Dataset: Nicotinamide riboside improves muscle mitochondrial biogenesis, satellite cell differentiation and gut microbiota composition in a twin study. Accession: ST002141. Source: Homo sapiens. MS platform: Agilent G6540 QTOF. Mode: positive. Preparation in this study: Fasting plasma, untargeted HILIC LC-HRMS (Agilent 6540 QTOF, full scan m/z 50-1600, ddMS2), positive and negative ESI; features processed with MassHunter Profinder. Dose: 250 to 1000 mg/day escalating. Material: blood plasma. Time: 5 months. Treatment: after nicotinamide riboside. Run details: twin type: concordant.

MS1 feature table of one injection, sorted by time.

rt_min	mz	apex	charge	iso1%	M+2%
1.18	346.259	1.3e3	-	-	-
1.18	100.113	8.6e2	-	-	-
1.18	193.141	8.3e2	-	-	-
1.18	58.064	7.0e2	-	-	-
1.18	116.106	6.6e2	-	-	-
1.18	573.372	6.4e2	-	-	-
1.18	74.096	6.1e2	-	-	-
1.18	428.384	5.8e2	-	-	-
1.18	199.180	4.9e2	-	-	-
1.18	256.263	4.7e2	-	-	-
1.18	239.084	4.1e2	-	-	-
1.18	156.138	3.8e2	-	-	-
1.18	196.143	3.8e2	-	-	-
1.18	153.138	3.7e2	-	-	-
1.19	619.481	1.6e3	-	-	-
1.19	244.192	1.1e3	-	-	-
1.19	608.464	8.5e2	1	44	-
1.19	510.381	7.0e2	-	-	-
1.19	322.283	5.8e2	-	-	-
1.19	290.286	5.4e2	-	-	-
1.19	606.291	3.9e2	-	-	-
1.20	566.322	1.3e3	1	45	-
1.20	527.434	1.3e3	1	35	-
1.20	606.452	1.2e3	1	47	-
1.20	538.387	1.0e3	-	-	-
1.20	226.180	8.1e2	-	-	-
1.20	122.081	6.5e2	-	-	-
1.20	676.285	6.3e2	-	-	-
1.20	586.276	6.3e2	-	-	-
1.20	185.165	5.6e2	-	-	-
1.20	325.202	5.0e2	-	-	-
1.20	617.465	4.0e2	-	-	-
1.21	469.393	1.0e3	-	-	-
1.21	536.372	9.5e2	-	-	-
1.21	312.157	5.6e2	-	-	-
1.21	237.232	5.4e2	-	-	-
1.21	472.375	3.7e2	-	-	-
1.22	562.325	1.7e3	1	47	-
1.22	623.288	1.0e3	-	-	-
1.22	614.264	5.3e2	-	-	-
1.22	615.262	5.2e2	-	-	-
1.22	299.139	3.9e2	-	-	-
1.22	186.123	3.9e2	-	-	-
1.23	613.255	8.1e2	-	-	-
1.23	732.343	7.0e2	-	-	-
1.23	1023.676	6.2e2	-	-	-
1.23	721.584	6.1e2	-	-	-
1.23	538.541	5.4e2	-	-	-
1.23	498.403	4.5e2	-	-	-
1.23	410.343	4.3e2	-	-	-
1.24	578.418	1.5e3	1	52	-
1.24	580.432	1.2e3	-	-	-
1.24	504.344	1.1e3	-	-	-
1.24	336.320	8.7e2	-	-	-
1.24	621.272	5.6e2	-	-	-
1.24	157.170	4.1e2	-	-	-
1.24	600.333	3.9e2	-	-	-
1.25	560.311	2.1e3	1	35	-
1.25	593.331	2.1e3	1	36	-
1.25	719.570	1.1e3	-	-	-
1.25	453.396	8.3e2	-	-	-
1.25	257.224	5.5e2	-	-	-
1.25	347.315	5.2e2	-	-	-
1.25	576.403	4.9e2	-	-	-
1.25	503.332	4.1e2	-	-	-
1.25	372.277	4.0e2	-	-	-
1.26	105.954	1.5e3	-	-	-
1.26	717.555	1.4e3	1	39	-
1.26	611.243	1.1e3	-	-	-
1.26	276.196	1.1e3	-	-	-
1.26	266.224	9.0e2	-	-	-
1.26	1031.702	7.0e2	-	-	-
1.26	158.082	6.6e2	-	-	-
1.26	242.223	5.0e2	-	-	-
1.26	595.345	4.3e2	-	-	-
1.26	584.266	4.1e2	-	-	-
1.26	178.159	3.9e2	-	-	-
1.27	999.675	1.7e3	-	-	-
1.27	1029.686	1.3e3	1	44	-
1.27	596.371	1.1e3	1	30	-
1.27	609.230	7.9e2	-	-	-
1.27	619.257	7.1e2	-	-	-
1.27	391.341	6.6e2	-	-	-
1.27	644.495	6.5e2	-	-	-
1.27	195.185	5.5e2	-	-	-
1.27	289.293	5.0e2	-	-	-
1.27	127.085	4.7e2	-	-	-
1.27	156.112	4.2e2	-	-	-
1.28	598.387	1.7e3	1	55	-
1.28	384.348	1.6e3	-	-	-
1.28	502.328	1.2e3	-	-	-
1.28	598.317	5.3e2	-	-	-
1.28	213.196	5.0e2	-	-	-
1.29	466.324	1.8e3	1	34	-
1.29	590.453	1.7e3	1	40	-
1.29	1005.688	1.1e3	-	-	-
1.29	1037.657	1.1e3	-	-	-
1.29	975.674	1.1e3	1	68	-
1.29	152.071	9.1e2	-	-	-
1.29	229.199	8.2e2	-	-	-
1.29	128.080	7.9e2	-	-	-
1.29	145.985	7.5e2	-	-	-
1.29	1277.905	5.6e2	1	55	83
1.29	122.055	4.5e2	-	-	-
1.29	213.146	4.2e2	-	-	-
1.29	528.436	4.0e2	-	-	-
1.29	344.228	4.0e2	-	-	-
1.29	408.332	3.7e2	-	-	-
1.30	585.228	8.5e2	-	-	-
1.30	226.181	8.3e2	-	-	-
1.30	1253.906	6.4e2	1	107	92
1.30	168.122	5.9e2	-	-	-
1.30	1044.589	5.0e2	-	-	-
1.30	234.221	4.9e2	-	-	-
1.30	141.102	4.8e2	-	-	-
1.30	497.076	3.8e2	-	-	-
1.31	595.257	1.0e3	-	-	-
1.31	574.317	8.7e2	-	-	-
1.31	312.325	8.0e2	-	-	-
1.31	596.260	7.1e2	-	-	-
1.31	557.442	5.7e2	-	-	-
1.32	590.323	1.4e3	-	-	-
1.32	1061.657	9.6e2	1	48	-
1.32	1135.676	9.5e2	-	-	-
1.32	203.063	8.0e2	-	-	-
1.32	1117.718	5.2e2	1	58	-
1.32	353.279	4.8e2	-	-	-
1.32	720.573	4.5e2	-	-	-
1.33	258.170	1.4e3	-	-	-
1.33	167.093	1.2e3	-	-	-
1.33	1038.660	9.3e2	-	-	-
1.33	562.425	8.3e2	-	-	-
1.33	541.450	7.9e2	-	-	-
1.33	590.379	6.5e2	-	-	-
1.33	1137.683	6.5e2	-	-	-
1.33	256.174	4.0e2	-	-	-
1.34	582.295	1.1e3	-	-	-
1.34	292.158	9.9e2	-	-	-
1.34	776.512	8.7e2	1	62	-
1.34	623.289	6.5e2	-	-	-
1.35	562.327	1.9e3	1	33	17
1.35	688.520	4.9e2	-	-	-
1.35	484.404	4.6e2	-	-	-
1.36	172.120	2.2e3	-	-	-
1.36	152.022	8.8e2	-	-	-
1.36	249.108	8.0e2	-	-	-
1.36	175.988	5.4e2	-	-	-
1.36	1100.643	4.2e2	-	-	-
1.37	136.049	1.4e3	-	-	-
1.37	1589.051	1.0e3	1	86	-
1.37	302.196	9.9e2	-	-	-
1.37	1057.719	4.7e2	-	-	-
1.37	231.147	3.7e2	-	-	-
1.38	1567.066	2.0e3	1	86	-
1.38	534.357	9.2e2	-	-	-
1.38	672.292	9.2e2	-	-	-
1.39	621.275	8.9e2	-	-	-
1.39	283.104	6.9e2	-	-	-
1.39	1587.036	6.7e2	-	-	-
1.39	151.062	6.6e2	-	-	-
1.39	1096.611	6.0e2	1	48	-
1.39	1083.670	5.1e2	-	-	-
1.40	682.327	1.8e3	1	45	-
1.40	217.015	1.5e3	-	-	-
1.40	1053.688	8.9e2	-	-	-
1.40	806.565	7.8e2	-	-	-
1.40	532.338	7.6e2	-	-	-
1.40	584.264	7.0e2	-	-	-
1.40	330.227	7.0e2	-	-	-
1.40	187.098	4.4e2	-	-	-
1.40	1069.156	4.3e2	-	-	-
1.40	312.329	4.0e2	-	-	-
1.40	549.314	3.9e2	-	-	-
1.41	1561.014	2.1e3	1	74	-
1.41	1107.614	9.6e2	-	-	-
1.41	526.861	4.8e2	-	-	-
1.41	1052.677	4.1e2	-	-	-
1.42	1558.998	2.0e3	-	-	-
1.42	337.274	8.8e2	-	-	-
1.42	619.256	7.1e2	-	-	-
1.42	336.310	5.8e2	-	-	-
1.42	1277.899	5.5e2	1	75	98
1.43	1080.600	2.0e3	1	73	36
1.43	255.146	1.3e3	-	-	-
1.43	1043.134	8.8e2	-	-	-
1.43	578.390	8.6e2	-	-	-
1.43	964.643	8.3e2	-	-	-
1.43	1068.580	4.8e2	1	100	-
1.43	195.149	3.8e2	-	-	-
1.44	782.970	7.0e2	2	59	-
1.44	257.114	6.4e2	-	-	-
1.45	313.274	2.0e3	-	-	-
1.45	554.393	1.9e3	-	-	-
1.45	339.265	1.2e3	-	-	-
1.45	671.320	4.6e2	-	-	-
1.46	1019.129	1.6e3	-	-	-
1.46	104.107	1.3e3	-	-	-
1.46	1508.989	1.2e3	1	96	-
1.46	1533.987	6.7e2	-	-	-
1.46	1032.142	4.4e2	-	-	-
